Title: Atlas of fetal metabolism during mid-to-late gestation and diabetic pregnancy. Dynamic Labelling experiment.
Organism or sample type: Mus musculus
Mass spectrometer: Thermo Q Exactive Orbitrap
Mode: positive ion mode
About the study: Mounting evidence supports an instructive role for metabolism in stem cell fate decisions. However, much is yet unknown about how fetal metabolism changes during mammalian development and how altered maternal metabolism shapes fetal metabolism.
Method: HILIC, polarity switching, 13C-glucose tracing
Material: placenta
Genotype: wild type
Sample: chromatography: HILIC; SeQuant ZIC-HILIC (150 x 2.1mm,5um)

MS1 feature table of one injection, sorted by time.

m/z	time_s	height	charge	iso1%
143.0392	451	9.7e3	-	-
174.0869	451	8.9e3	-	-
391.2833	451	8.1e3	-	-
673.1895	454	8.5e4	1	23
102.1280	454	6.6e4	-	-
276.0836	454	4.8e4	-	-
272.0758	454	4.5e4	-	-
121.0284	454	3.3e4	-	-
215.0545	454	3.0e4	-	-
197.0441	454	2.8e4	-	-
316.0757	454	2.6e4	-	-
951.1801	454	2.5e4	1	65
252.0533	454	2.3e4	-	-
167.0336	454	2.3e4	-	-
293.0901	454	2.1e4	-	-
220.0813	454	2.0e4	-	-
232.0815	454	1.8e4	-	-
380.1177	454	1.5e4	-	-
469.0694	454	1.3e4	-	-
110.0602	454	1.3e4	-	-
452.0623	454	1.0e4	-	-
96.0892	454	8.1e3	-	-
88.0397	458	8.3e4	-	-
155.0425	458	6.8e4	-	-
310.0557	458	6.1e4	1	25
168.0322	458	5.6e4	-	-
323.1439	458	4.4e4	-	-
637.1336	458	4.0e4	-	-
246.1805	458	3.9e4	-	-
222.1069	458	3.7e4	-	-
344.0649	458	3.6e4	-	-
178.1224	458	3.5e4	-	-
291.0835	458	3.4e4	-	-
126.0914	458	2.5e4	-	-
97.0284	458	2.2e4	-	-
112.1090	458	2.2e4	-	-
361.1709	458	1.7e4	-	-
288.1186	458	1.7e4	-	-
202.0707	458	1.6e4	-	-
332.0378	458	1.4e4	-	-
369.0220	458	1.2e4	-	-
248.1124	458	1.2e4	-	-
240.1419	458	9.2e3	-	-
186.2214	458	9.2e3	-	-
172.0601	461	8.5e4	-	-
212.0838	461	7.9e4	-	-
151.0697	461	6.2e4	-	-
320.2171	461	3.5e4	-	-
212.0532	461	3.3e4	-	-
244.1650	461	3.0e4	-	-
219.1336	461	2.6e4	-	-
161.1361	461	2.5e4	-	-
326.2370	461	2.0e4	-	-
276.1180	461	1.9e4	-	-
345.1258	461	1.8e4	-	-
212.0773	461	1.7e4	-	-
261.1547	461	1.6e4	-	-
238.0914	461	1.4e4	-	-
163.0710	461	1.2e4	-	-
233.0763	461	1.2e4	-	-
154.0858	461	1.1e4	-	-
159.1124	464	7.9e4	-	-
204.1339	464	6.2e4	-	-
212.0814	464	4.1e4	-	-
175.0710	464	4.0e4	-	-
245.1125	464	3.8e4	-	-
330.0714	464	3.7e4	-	-
142.0860	464	3.4e4	-	-
272.1709	464	3.0e4	-	-
315.1573	464	2.0e4	-	-
358.1055	464	1.9e4	-	-
179.0482	464	1.8e4	-	-
673.3488	464	1.5e4	-	-
276.1546	464	1.2e4	-	-
366.2094	464	7.5e3	-	-
152.0735	467	9.6e4	-	-
131.0338	467	8.7e4	-	-
149.0574	467	6.5e4	-	-
227.1132	467	5.7e4	-	-
192.0241	467	5.1e4	-	-
266.1227	467	4.3e4	-	-
427.1496	467	4.1e4	-	-
85.0288	467	4.1e4	-	-
170.0423	467	3.9e4	-	-
363.1354	467	3.9e4	-	-
190.0253	467	3.8e4	-	-
361.1816	467	3.7e4	-	-
460.1922	467	3.6e4	-	-
105.0652	467	2.7e4	-	-
252.1070	467	2.5e4	-	-
135.0221	467	2.4e4	-	-
288.1045	467	2.2e4	-	-
365.0663	467	1.7e4	-	-
107.0857	467	1.4e4	-	-
269.1141	467	1.0e4	-	-
283.1644	467	9.0e3	-	-
568.1831	470	8.0e4	1	25
435.1263	470	3.3e4	-	-
148.0683	470	3.1e4	-	-
563.1440	470	3.0e4	-	-
559.1763	470	2.8e4	-	-
107.0534	470	2.6e4	-	-
170.0389	470	2.5e4	-	-
541.1624	470	2.5e4	-	-
370.0706	470	2.4e4	-	-
198.0888	470	1.5e4	-	-
86.0717	470	1.4e4	-	-
279.1583	470	1.3e4	-	-
98.0967	470	1.3e4	-	-
145.0607	470	1.2e4	-	-
338.1808	470	1.1e4	-	-
125.0709	470	1.0e4	-	-
153.0907	470	9.4e3	-	-
119.0582	473	7.9e4	-	-
161.0825	473	7.5e4	-	-
212.1055	473	6.1e4	-	-
164.0913	473	5.2e4	-	-
150.0756	473	4.1e4	-	-
116.1071	473	3.9e4	-	-
98.9833	473	3.7e4	-	-
203.1132	473	3.7e4	-	-
306.1286	473	3.2e4	-	-
100.0508	473	2.8e4	-	-
546.2008	473	2.7e4	-	-
503.1282	473	2.0e4	-	-
291.0677	473	1.8e4	-	-
99.0556	473	1.7e4	-	-
156.9634	473	1.6e4	-	-
320.0357	473	1.6e4	-	-
525.1108	473	1.4e4	-	-
100.0396	473	1.1e4	-	-
173.1171	473	9.5e3	-	-
141.0907	473	9.1e3	-	-
412.1118	476	7.5e4	-	-
118.0648	476	6.6e4	-	-
399.1281	476	6.1e4	-	-
175.1075	476	5.7e4	-	-
118.0654	476	4.7e4	-	-
189.0975	476	4.7e4	-	-
136.0504	476	4.6e4	-	-
431.1171	476	2.8e4	-	-
331.1102	476	2.2e4	-	-
130.0974	476	2.1e4	-	-
156.0418	476	1.6e4	-	-
139.1115	476	1.2e4	-	-
136.0755	476	9.9e3	-	-
246.1556	480	7.4e4	-	-
184.0996	480	6.3e4	-	-
86.0969	480	6.3e4	-	-
137.0546	480	3.7e4	-	-
493.0837	480	1.5e4	-	-
98.9807	480	1.5e4	-	-
290.2681	480	1.4e4	-	-
115.0867	483	8.8e4	-	-
198.0365	483	7.3e4	-	-
384.1138	483	6.7e4	-	-
98.9845	483	6.7e4	-	-
425.0429	483	4.7e4	-	-
356.0314	483	4.5e4	-	-
276.1656	483	4.0e4	-	-
98.0603	483	3.6e4	-	-
133.0970	483	3.3e4	-	-
205.0547	483	3.2e4	-	-
90.0462	483	2.9e4	-	-
454.1006	483	2.6e4	-	-
355.0730	483	2.5e4	-	-
179.1126	483	2.2e4	-	-
80.9731	483	2.1e4	-	-
160.0735	483	2.0e4	-	-
141.0656	483	2.0e4	-	-
177.1003	483	1.9e4	-	-
150.0702	483	1.7e4	-	-
102.0574	483	1.7e4	-	-
123.0804	483	1.3e4	-	-
363.1856	483	1.1e4	-	-
112.0759	483	1.0e4	-	-
184.0865	486	8.9e4	-	-
113.0000	486	6.9e4	-	-
114.0550	486	5.6e4	-	-
374.0948	486	5.3e4	-	-
378.0132	486	3.8e4	-	-
246.0790	486	3.6e4	-	-
186.1231	486	3.5e4	-	-
285.1186	486	3.1e4	-	-
162.0862	486	2.8e4	-	-
548.1694	486	2.8e4	-	-
274.0680	486	2.2e4	-	-
318.0472	486	2.0e4	-	-
161.1283	486	2.0e4	-	-
141.1132	486	1.8e4	-	-
158.0809	486	1.6e4	-	-
175.0900	486	1.6e4	-	-
389.1199	489	8.4e4	-	-
88.1125	489	7.6e4	-	-
297.0339	489	6.5e4	-	-
86.0970	489	6.4e4	-	-
146.9817	489	6.3e4	-	-
325.1118	489	5.6e4	-	-
480.0995	489	5.1e4	-	-
507.1102	489	4.2e4	-	-
541.1865	489	2.8e4	-	-
145.0493	489	2.6e4	-	-
163.0599	489	2.5e4	-	-
417.1416	489	2.4e4	-	-
264.0893	489	2.0e4	-	-
300.0055	489	1.3e4	-	-
71.0724	489	1.3e4	-	-
284.0316	492	8.8e4	-	-
184.0450	492	4.9e4	-	-
361.0733	492	3.6e4	-	-
228.0367	492	3.1e4	-	-
482.1962	492	2.9e4	-	-
366.0235	492	2.7e4	-	-
248.1597	492	2.7e4	-	-
190.1071	492	2.6e4	-	-
183.8741	492	2.0e4	-	-
166.0627	492	1.9e4	-	-
449.0865	492	1.6e4	-	-
238.0914	495	9.0e4	-	-
74.0242	495	8.2e4	-	-
178.0082	495	5.9e4	-	-
109.1013	495	5.6e4	-	-
504.1784	495	4.0e4	-	-
184.0923	495	3.9e4	-	-
186.1593	495	3.5e4	-	-
184.0524	495	3.4e4	-	-
117.0376	495	3.2e4	-	-
271.0351	495	3.1e4	-	-
457.1671	495	3.0e4	-	-
381.0781	495	2.7e4	-	-
168.0686	495	2.7e4	-	-
284.1709	495	2.7e4	-	-
102.0285	495	2.1e4	-	-
292.1019	495	1.9e4	-	-
157.0605	495	1.9e4	-	-
216.9841	495	1.7e4	-	-
114.1278	495	1.3e4	-	-
139.1228	495	9.2e3	-	-
88.0761	498	8.9e4	-	-
195.0022	498	7.7e4	-	-
263.0491	498	7.2e4	-	-
100.0218	498	6.4e4	-	-
148.0713	498	4.2e4	-	-
271.1028	498	4.1e4	-	-
134.0810	498	3.0e4	-	-
193.1330	498	2.5e4	-	-
184.0362	498	2.2e4	-	-
270.0999	498	2.1e4	-	-
350.1548	498	2.1e4	-	-
196.0453	498	1.7e4	-	-
173.0919	498	1.4e4	-	-
328.1242	498	1.3e4	-	-
166.0859	498	9.8e3	-	-
378.0698	502	7.4e4	-	-
264.0387	502	6.6e4	-	-
533.0771	502	4.8e4	-	-
245.0606	502	4.4e4	-	-
549.0797	502	4.3e4	-	-
324.0446	502	4.3e4	-	-
298.0520	502	3.9e4	-	-
360.0598	502	3.8e4	-	-
527.0695	502	3.7e4	-	-
176.0662	502	3.7e4	-	-
593.0866	502	3.3e4	-	-
304.0993	502	3.3e4	-	-
428.1760	502	2.9e4	-	-
450.1564	502	2.8e4	-	-
515.1102	502	2.1e4	-	-
473.1366	502	2.1e4	-	-
582.0589	502	1.9e4	-	-
257.1487	502	1.7e4	-	-
671.0637	502	1.7e4	-	-
96.0892	502	9.6e3	-	-
335.0628	505	7.7e4	1	26
175.0824	505	7.2e4	-	-
214.0138	505	5.7e4	-	-
282.1176	505	5.3e4	-	-
172.0716	505	5.2e4	-	-
97.0283	505	3.8e4	-	-
308.0634	505	3.4e4	-	-
310.1125	505	2.7e4	-	-
347.0241	505	2.6e4	-	-
182.0573	505	2.6e4	-	-
377.1448	505	2.1e4	-	-
423.1815	505	2.0e4	-	-
284.0523	508	4.8e4	-	-
140.0105	508	3.2e4	-	-
112.1163	508	2.6e4	-	-
176.0306	508	2.2e4	-	-
431.0714	508	2.1e4	-	-
302.0625	508	1.5e4	-	-
357.0547	508	1.2e4	-	-
141.0907	508	9.5e3	-	-
105.0007	508	9.2e3	-	-
317.0626	508	8.9e3	-	-
222.1122	508	8.4e3	-	-
423.1295	511	9.1e4	-	-
194.0392	511	8.5e4	-	-
450.0172	511	7.4e4	-	-
194.0280	511	6.0e4	-	-
639.0713	511	5.1e4	-	-
234.0244	511	4.3e4	-	-
180.0868	511	3.6e4	-	-
136.0480	511	3.5e4	-	-
372.1890	511	2.7e4	-	-
260.0522	511	2.5e4	-	-
255.0639	511	1.9e4	-	-
305.1446	511	1.8e4	-	-
249.0627	511	1.7e4	-	-
176.9614	511	1.7e4	-	-
149.0830	511	1.7e4	-	-
506.0122	511	1.6e4	-	-
187.0184	511	1.5e4	-	-
420.1618	511	1.5e4	-	-
916.1415	511	1.3e4	-	-
770.2768	511	1.0e4	-	-
273.1187	511	1.0e4	-	-
405.0082	514	8.1e4	-	-
293.0970	514	7.0e4	-	-
819.1220	514	5.3e4	-	-
239.0311	514	5.2e4	-	-
748.2956	514	4.1e4	1	30
611.0976	514	3.6e4	-	-
652.0506	514	3.5e4	-	-
126.0549	514	3.3e4	-	-
614.1073	514	3.0e4	-	-
123.0440	514	2.9e4	-	-
194.0321	514	2.9e4	-	-
213.0396	514	2.7e4	-	-
145.1333	514	2.5e4	-	-
210.1068	514	2.4e4	-	-
195.0165	514	2.2e4	-	-
426.9897	514	2.1e4	-	-
422.0344	514	2.0e4	-	-
646.0422	514	2.0e4	-	-
96.0447	514	1.8e4	-	-
306.0476	514	1.7e4	-	-
855.0635	514	1.5e4	-	-
171.0049	514	1.4e4	-	-
625.1136	514	1.4e4	-	-
259.0918	514	1.4e4	-	-
257.0416	514	1.4e4	-	-
143.0394	514	1.3e4	-	-
151.0864	514	1.0e4	-	-
143.1065	514	1.0e4	-	-
189.0862	514	9.4e3	-	-
151.0963	514	9.4e3	-	-
206.0664	514	8.5e3	-	-
221.0205	514	6.9e3	-	-
637.1347	518	2.6e4	-	-
296.0632	518	2.6e4	-	-
274.0912	518	2.0e4	-	-
241.0308	518	1.7e4	-	-
145.0606	518	1.6e4	-	-
124.0393	518	1.5e4	-	-
346.0399	518	1.5e4	-	-
398.1282	518	1.3e4	-	-
330.0576	518	1.1e4	-	-
298.0699	518	1.0e4	-	-
429.0555	518	8.8e3	-	-
179.0484	518	8.7e3	-	-
115.0696	518	8.5e3	-	-
212.0669	518	7.8e3	-	-
225.1229	518	7.5e3	-	-
187.0709	521	5.0e4	-	-
262.1501	521	4.6e4	-	-
639.1224	521	4.6e4	-	-
272.0871	521	4.2e4	-	-
242.0783	521	4.1e4	-	-
771.0878	521	3.9e4	-	-
546.0270	521	3.8e4	-	-
422.2230	521	2.1e4	-	-
212.0780	521	2.0e4	-	-
323.1802	521	1.8e4	-	-
292.1131	521	1.8e4	-	-
173.1172	521	1.7e4	-	-
442.1842	521	1.3e4	-	-
241.9852	521	1.2e4	-	-
153.0656	521	9.8e3	-	-
288.1182	521	7.7e3	-	-
211.1689	521	7.3e3	-	-
110.0967	521	6.4e3	-	-
890.1243	524	9.5e4	-	-
315.0788	524	5.0e4	-	-
212.1089	524	3.3e4	-	-
279.6854	524	3.0e4	-	-
312.1749	524	2.4e4	-	-
314.0836	524	2.1e4	-	-
112.1081	524	1.9e4	-	-
465.0765	524	1.5e4	-	-
231.0261	524	1.1e4	-	-
189.1230	524	1.1e4	-	-
142.1225	524	1.0e4	-	-
499.1145	524	1.0e4	-	-
179.0637	524	8.5e3	-	-
112.0759	524	8.1e3	-	-
190.0497	524	6.7e3	-	-
121.1012	524	6.5e3	-	-
117.0699	524	6.3e3	-	-
315.1848	527	8.8e4	-	-
